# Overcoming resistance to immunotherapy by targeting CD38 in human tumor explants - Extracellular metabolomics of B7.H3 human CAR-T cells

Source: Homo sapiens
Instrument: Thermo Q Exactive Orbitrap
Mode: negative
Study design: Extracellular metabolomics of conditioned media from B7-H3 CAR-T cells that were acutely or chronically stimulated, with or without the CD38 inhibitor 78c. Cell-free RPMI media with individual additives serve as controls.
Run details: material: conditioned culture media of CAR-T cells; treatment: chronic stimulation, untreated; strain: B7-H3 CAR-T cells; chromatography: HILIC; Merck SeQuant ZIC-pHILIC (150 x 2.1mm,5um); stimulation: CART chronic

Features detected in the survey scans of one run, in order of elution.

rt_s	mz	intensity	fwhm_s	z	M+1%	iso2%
357	130.048	7.7e5	10	-	-	-
357	130.096	7.3e5	9	-	-	-
357	336.898	4.2e5	18	-	-	-
357	236.008	3.6e5	8	-	-	-
357	314.982	3.4e5	7	-	-	-
357	90.030	3.3e5	11	-	-	-
358	245.030	2.6e6	38	1	11	-
358	269.978	1.5e6	28	-	-	-
358	243.067	8.1e5	21	-	-	-
358	155.001	7.9e5	10	-	-	-
358	261.078	7.4e5	20	-	-	-
358	130.127	7.4e5	18	-	-	-
358	198.040	6.9e5	31	-	-	-
358	231.048	6.9e5	22	-	-	-
358	271.974	6.8e5	17	-	-	-
358	237.004	6.2e5	17	-	-	-
358	170.079	6.0e5	17	-	-	-
358	128.071	4.8e5	45	-	-	-
358	201.040	4.7e5	11	-	-	-
358	206.067	4.4e5	39	-	-	-
358	155.046	3.6e5	24	-	-	-
358	263.040	2.6e5	6	-	-	-
359	194.905	1.0e6	75	-	-	-
359	130.046	7.9e5	14	-	-	-
359	89.046	7.7e5	19	-	-	-
359	267.073	5.9e5	17	-	-	-
359	199.072	4.0e5	25	-	-	-
359	301.019	3.9e5	37	-	-	-
359	272.971	3.8e5	37	-	-	-
359	372.970	3.6e5	21	-	-	-
359	402.072	3.0e5	21	-	-	-
359	274.073	2.8e5	9	-	-	-
359	365.967	2.5e5	8	-	-	-
360	132.091	2.1e6	18	1	16	-
360	226.996	1.0e6	15	-	-	-
360	366.963	8.3e5	18	-	-	-
360	367.068	4.3e5	14	-	-	-
360	228.993	4.2e5	8	-	-	-
360	243.050	4.1e5	10	-	-	-
360	242.139	4.1e5	11	-	-	-
360	230.052	3.6e5	19	-	-	-
360	242.101	2.5e5	17	-	-	-
361	145.014	2.1e6	34	-	-	-
361	294.993	1.0e6	19	-	-	-
361	348.952	8.8e5	15	-	-	-
361	327.100	8.3e5	17	-	-	-
361	130.097	6.7e5	11	-	-	-
361	123.902	6.1e5	20	-	-	-
361	133.031	5.9e5	64	-	-	-
361	136.101	5.0e5	15	-	-	-
361	347.027	4.6e5	13	-	-	-
361	102.056	3.0e5	38	-	-	-
362	187.032	2.0e6	14	-	-	-
362	116.071	1.9e6	17	1	9	-
362	298.989	1.5e6	9	-	-	-
362	333.091	1.2e6	7	-	-	-
362	154.947	1.1e6	5	-	-	-
362	155.001	1.1e6	5	-	-	-
362	130.126	1.0e6	15	-	-	-
362	403.068	8.2e5	24	-	-	-
362	261.042	7.7e5	9	-	-	-
362	246.066	6.8e5	15	-	-	-
362	254.015	6.3e5	10	-	-	-
362	169.061	6.1e5	67	-	-	-
362	261.061	6.0e5	46	-	-	-
362	130.104	5.9e5	14	-	-	-
362	156.103	5.6e5	19	-	-	-
362	130.071	5.4e5	19	-	-	-
362	176.092	4.8e5	10	-	-	-
362	289.985	4.0e5	28	-	-	-
362	269.050	3.8e5	11	-	-	-
362	233.047	2.9e5	17	-	-	-
363	275.057	1.2e6	23	-	-	-
363	130.079	9.4e5	15	-	-	-
363	215.067	3.7e5	14	-	-	-
363	239.140	3.1e5	52	-	-	-
363	183.077	2.9e5	22	-	-	-
363	169.014	2.7e5	15	-	-	-
363	130.100	2.5e5	22	-	-	-
365	262.097	1.6e6	14	-	-	-
365	191.019	1.5e6	42	-	-	-
365	172.025	1.3e6	33	-	-	-
365	178.072	9.0e5	14	-	-	-
365	340.051	3.3e5	21	-	-	-
366	364.052	1.0e6	29	-	-	-
366	337.041	8.5e5	30	-	-	-
366	359.079	5.7e5	21	-	-	-
366	112.988	4.6e5	25	-	-	-
366	130.104	3.5e5	13	-	-	-
366	166.080	2.7e5	10	-	-	-
367	151.061	4.6e5	47	-	-	-
367	217.082	2.6e5	18	-	-	-
368	177.040	4.5e5	16	-	-	-
368	375.073	4.2e5	22	-	-	-
368	187.055	4.1e5	14	-	-	-
368	114.056	3.5e5	14	-	-	-
368	274.061	3.3e5	24	-	-	-
368	89.038	2.7e5	13	-	-	-
369	89.034	7.1e5	15	-	-	-
369	161.009	3.9e5	30	-	-	-
369	187.110	3.7e5	9	-	-	-
369	116.035	2.4e5	19	-	-	-
370	302.000	4.7e5	15	-	-	-
370	153.067	2.9e5	38	-	-	-
370	306.082	2.7e5	17	-	-	-
371	186.053	5.1e5	7	-	-	-
371	186.974	4.6e5	14	-	-	-
371	128.039	4.5e5	6	-	-	-
371	230.086	3.1e5	32	-	-	-
371	260.057	2.4e5	13	-	-	-
373	103.040	1.1e6	43	-	-	-
374	187.034	2.7e6	28	1	16	-
374	225.064	1.5e6	18	-	-	-
374	116.050	1.2e6	21	-	-	-
374	293.033	9.2e5	7	-	-	-
374	429.153	4.6e5	20	-	-	-
374	288.052	2.6e5	17	-	-	-
374	263.040	2.5e5	26	-	-	-
375	89.033	6.0e5	6	-	-	-
375	187.071	5.0e5	24	-	-	-
376	188.048	1.3e6	34	-	-	-
376	385.024	9.1e5	23	-	-	-
376	99.008	7.6e5	32	-	-	-
376	142.066	5.5e5	16	-	-	-
376	187.058	4.4e5	46	-	-	-
376	285.085	3.4e5	16	-	-	-
376	384.028	3.2e5	26	-	-	-
377	319.077	5.1e5	21	-	-	-
377	340.070	3.2e5	15	-	-	-
378	307.066	2.6e5	32	-	-	-
379	201.088	7.0e5	14	-	-	-
379	219.077	4.6e5	52	-	-	-
379	367.014	3.2e5	26	-	-	-
379	392.959	3.0e5	8	-	-	-
379	96.977	2.6e5	11	-	-	-
381	114.024	1.7e6	56	-	-	-
381	354.107	1.2e6	20	-	-	-
381	128.041	7.8e5	25	-	-	-
381	128.029	6.1e5	32	-	-	-
381	322.040	5.5e5	23	-	-	-
381	186.971	4.3e5	10	-	-	-
381	243.031	4.2e5	41	-	-	-
381	201.038	3.7e5	22	-	-	-
381	179.056	3.1e5	53	-	-	-
382	233.030	9.1e5	33	-	-	-
382	100.040	6.8e5	20	-	-	-
382	186.056	5.0e5	7	-	-	-
382	299.068	4.9e5	21	-	-	-
382	88.040	2.7e5	21	-	-	-
383	192.998	2.6e6	71	-	-	-
383	211.008	7.2e5	48	-	-	-
383	190.035	3.9e5	31	-	-	-
383	257.077	3.7e5	21	-	-	-
384	298.989	2.4e6	5	-	-	-
384	288.040	1.2e6	22	-	-	-
384	89.047	9.1e5	7	-	-	-
384	192.001	7.4e5	29	-	-	-
384	307.047	5.2e5	18	-	-	-
385	163.024	4.0e5	51	-	-	-
386	158.061	3.9e5	21	-	-	-
386	205.035	2.6e5	13	-	-	-
387	187.052	2.1e6	22	-	-	-
387	128.040	1.1e6	27	-	-	-
387	240.049	2.9e5	9	-	-	-
387	297.045	2.7e5	11	-	-	-
389	128.031	7.3e5	8	-	-	-
390	298.989	2.3e6	5	-	-	-
390	154.947	1.1e6	5	-	-	-
390	222.011	8.9e5	5	-	-	-
390	89.002	7.6e5	13	-	-	-
390	186.036	6.5e5	7	-	-	-
390	186.974	6.2e5	8	-	-	-
390	172.018	4.8e5	8	-	-	-
390	148.991	4.6e5	6	-	-	-
390	187.112	4.3e5	11	-	-	-
390	251.093	3.2e5	11	-	-	-
391	129.032	5.6e5	36	-	-	-
391	303.001	3.4e5	9	-	-	-
391	224.027	2.7e5	11	-	-	-
392	121.050	2.7e6	14	1	6	-
392	279.059	2.5e6	28	1	13	-
392	323.041	6.6e5	15	-	-	-
392	147.047	4.7e5	16	-	-	-
392	165.991	2.9e5	25	-	-	-
393	225.024	1.1e6	14	-	-	-
393	128.030	8.9e5	35	-	-	-
393	283.068	3.8e5	20	-	-	-
394	232.020	3.1e5	28	-	-	-
394	89.030	3.1e5	14	-	-	-
396	89.046	5.1e5	10	-	-	-
397	89.022	1.8e6	7	-	-	-
397	301.041	3.4e5	24	-	-	-
398	89.034	5.4e5	17	-	-	-
398	270.101	4.6e5	67	-	-	-
398	123.902	3.0e5	39	-	-	-
398	187.069	2.9e5	7	-	-	-
399	128.039	1.1e6	33	-	-	-
399	128.043	4.1e5	22	-	-	-
399	89.002	3.6e5	15	-	-	-
402	111.008	9.8e5	43	-	-	-
402	202.119	4.3e5	21	-	-	-
407	148.043	2.6e6	14	-	-	-
407	194.905	7.6e5	20	-	-	-
409	155.001	1.3e6	48	-	-	-
409	306.057	3.8e5	14	-	-	-
409	153.030	3.1e5	14	-	-	-
409	277.073	2.7e5	15	-	-	-
411	236.004	6.4e5	36	-	-	-
412	111.008	1.3e6	8	-	-	-
415	155.001	1.3e6	6	-	-	-
415	382.968	2.5e5	19	-	-	-
418	146.082	8.8e5	16	1	6	-
418	243.899	4.9e5	12	-	-	-
419	209.949	1.4e6	13	1	14	15
419	240.901	5.8e5	13	-	-	-
419	99.006	5.1e5	42	-	-	-
419	339.927	4.4e5	22	-	-	-
420	231.943	3.1e5	14	-	-	-
421	357.937	3.5e5	19	1	25	-
421	275.995	2.6e5	16	-	-	-
422	257.986	1.8e6	20	1	7	-
422	255.018	2.4e5	30	-	-	-
423	141.017	1.2e6	30	-	-	-
423	201.025	1.1e6	26	1	12	-
426	341.120	6.2e5	13	-	-	-
426	449.014	4.1e5	3	-	-	-
426	363.102	3.2e5	5	-	-	-
426	189.004	2.6e5	24	-	-	-
427	155.001	1.3e6	13	-	-	-
427	364.037	8.6e5	8	-	-	-
427	127.995	8.4e5	6	-	-	-
427	302.000	5.0e5	9	-	-	-
427	217.082	4.3e5	10	-	-	-
427	270.046	3.4e5	11	-	-	-
427	515.060	3.2e5	5	-	-	-
427	365.135	3.2e5	12	-	-	-
428	227.960	2.3e6	6	-	-	-
428	302.051	1.8e6	6	-	-	-
428	430.084	1.4e6	5	-	-	-
428	408.089	8.6e5	5	-	-	-
428	324.033	7.3e5	6	-	-	-
428	339.123	4.5e5	7	-	-	-
429	153.066	2.3e6	8	-	-	-
429	291.035	2.2e6	11	1	13	-
429	246.061	1.3e6	9	-	-	-
429	188.092	1.2e6	9	-	-	-
429	248.077	1.2e6	14	-	-	-
429	295.033	1.2e6	8	-	-	-
429	171.077	1.1e6	11	-	-	-
429	163.024	9.9e5	7	-	-	-
429	439.089	8.3e5	21	-	-	-
429	196.061	6.6e5	6	-	-	-
429	156.030	5.6e5	11	-	-	-
429	256.093	5.5e5	3	-	-	-
429	301.056	5.4e5	11	-	-	-
429	307.066	4.5e5	14	-	-	-
429	199.072	4.3e5	13	-	-	-
429	389.072	3.9e5	9	-	-	-
429	188.056	3.6e5	10	-	-	-
429	125.036	3.5e5	8	-	-	-
429	172.061	3.3e5	9	-	-	-
429	327.996	3.2e5	6	-	-	-
429	221.066	3.0e5	18	-	-	-
430	146.045	2.8e6	7	-	-	-
430	126.019	2.5e6	10	-	-	-
430	226.083	1.4e6	7	-	-	-
430	165.066	1.3e6	8	-	-	-
430	273.072	1.2e6	31	-	-	-
430	227.067	1.1e6	8	-	-	-
430	210.038	1.0e6	8	-	-	-
430	131.009	1.0e6	5	-	-	-
430	135.056	9.5e5	8	-	-	-
430	151.051	9.0e5	8	-	-	-
430	152.083	8.7e5	8	-	-	-
430	150.067	8.6e5	7	-	-	-
430	99.008	8.6e5	5	-	-	-
430	216.051	8.4e5	7	-	-	-
430	230.103	8.0e5	6	-	-	-
430	98.024	7.7e5	24	-	-	-
430	228.087	7.1e5	7	-	-	-
430	303.053	6.9e5	6	-	-	-
430	163.061	6.6e5	10	-	-	-
430	317.068	6.4e5	5	-	-	-
430	345.063	6.3e5	5	-	-	-
430	292.082	6.2e5	6	-	-	-
430	82.030	6.1e5	5	-	-	-
430	228.098	6.1e5	8	-	-	-
430	193.035	5.9e5	7	-	-	-
430	169.087	5.8e5	6	-	-	-
430	152.035	5.7e5	9	-	-	-
430	247.045	5.5e5	13	-	-	-
430	73.029	5.4e5	6	-	-	-
430	247.063	5.2e5	6	-	-	-
430	170.009	4.7e5	8	-	-	-
430	155.009	4.6e5	5	-	-	-
430	177.040	4.1e5	47	-	-	-
430	203.067	3.9e5	8	-	-	-
430	218.067	3.6e5	10	-	-	-
430	201.113	3.5e5	10	-	-	-
430	256.046	3.0e5	10	-	-	-
430	270.072	2.6e5	9	-	-	-
431	231.050	2.7e6	11	-	-	-
431	201.040	2.5e6	8	1	10	52
431	142.998	1.8e6	14	-	-	-
431	335.061	1.8e6	13	-	-	-
431	365.036	1.4e6	10	-	-	-
431	116.067	1.4e6	7	-	-	-
431	139.998	1.2e6	7	-	-	-
431	191.030	1.1e6	9	-	-	-
431	329.051	1.0e6	8	-	-	-
431	111.020	8.6e5	6	-	-	-
431	127.004	7.6e5	18	-	-	-
431	149.045	7.5e5	7	-	-	-
431	126.987	6.1e5	5	-	-	-
431	114.019	5.3e5	14	-	-	-
431	293.114	5.3e5	7	-	-	-
431	285.025	5.1e5	6	-	-	-
431	202.072	4.6e5	10	-	-	-
431	273.061	3.8e5	11	-	-	-
431	137.024	3.3e5	11	-	-	-
431	211.024	3.2e5	8	-	-	-
431	240.051	3.1e5	5	-	-	-
431	214.016	3.1e5	9	-	-	-
431	230.066	2.8e5	16	-	-	-
433	187.024	2.8e6	9	-	-	-
433	168.077	1.7e6	11	-	-	-
433	116.067	1.6e6	5	-	-	-
433	259.129	1.6e6	11	-	-	-
433	263.040	8.2e5	23	-	-	-
433	214.035	7.4e5	7	-	-	-
433	330.063	6.9e5	7	-	-	-
433	165.991	6.7e5	10	-	-	-
433	155.046	6.6e5	9	-	-	-
433	274.056	6.5e5	29	-	-	-
433	273.042	5.6e5	6	-	-	-
433	154.014	5.0e5	13	-	-	-
433	317.018	4.8e5	5	-	-	-
433	171.041	4.0e5	14	-	-	-
433	207.050	3.9e5	6	-	-	-
433	377.072	3.8e5	11	-	-	-
433	158.045	3.3e5	14	-	-	-
433	254.077	3.2e5	6	-	-	-
434	159.010	2.7e6	6	-	-	-
434	277.056	1.9e6	9	-	-	-
434	180.033	1.4e6	9	-	-	-
434	155.001	1.1e6	10	-	-	-
434	289.056	8.9e5	11	-	-	-
434	383.046	7.9e5	7	-	-	-
434	158.014	7.8e5	5	-	-	-
434	417.067	6.7e5	10	-	-	-
434	389.083	6.6e5	6	-	-	-
434	142.014	6.5e5	11	-	-	-
434	203.019	6.3e5	8	-	-	-
434	178.072	6.0e5	11	-	-	-
434	109.040	5.0e5	15	-	-	-
434	178.054	4.1e5	7	-	-	-
434	235.045	3.5e5	8	-	-	-
434	319.040	3.4e5	9	-	-	-
434	407.094	3.2e5	9	-	-	-
434	301.067	3.0e5	11	-	-	-
434	169.061	3.0e5	9	-	-	-
435	199.024	1.8e6	10	1	8	-
435	200.020	1.3e6	10	-	-	-
435	146.966	1.2e6	8	-	-	-
435	229.082	1.1e6	10	-	-	-
435	283.118	1.0e6	14	-	-	-
435	123.056	1.0e6	14	-	-	-
435	331.066	8.0e5	11	-	-	-
435	339.104	7.2e5	7	-	-	-
435	197.056	6.3e5	10	-	-	-
435	244.046	5.7e5	16	-	-	-
435	198.040	4.7e5	10	-	-	-
435	110.024	4.3e5	85	-	-	-
435	292.067	4.2e5	8	-	-	-
435	250.071	3.1e5	7	-	-	-
435	427.133	2.8e5	8	-	-	-
435	146.082	2.5e5	10	-	-	-
436	254.015	2.8e6	11	1	7	-
436	159.066	2.0e6	9	-	-	-
436	278.062	8.6e5	7	-	-	-
436	173.056	7.6e5	11	-	-	-
436	186.077	7.1e5	11	-	-	-
436	205.035	6.2e5	10	-	-	-
436	277.024	4.7e5	7	-	-	-
436	239.019	3.3e5	10	-	-	-
436	273.024	3.1e5	14	-	-	-
437	116.075	1.2e6	9	-	-	-
437	304.067	9.4e5	10	-	-	-
437	245.030	7.8e5	21	-	-	-
437	236.004	7.3e5	9	-	-	-
437	241.035	3.5e5	23	-	-	-
437	89.027	3.3e5	6	-	-	-
437	197.045	3.2e5	10	-	-	-
437	89.021	3.2e5	6	-	-	-
437	121.082	2.9e5	8	-	-	-
438	214.021	2.2e6	8	1	9	-
438	229.035	5.2e5	15	-	-	-
438	88.040	5.0e5	23	-	-	-
438	96.977	3.1e5	7	-	-	-
438	190.009	2.6e5	8	-	-	-
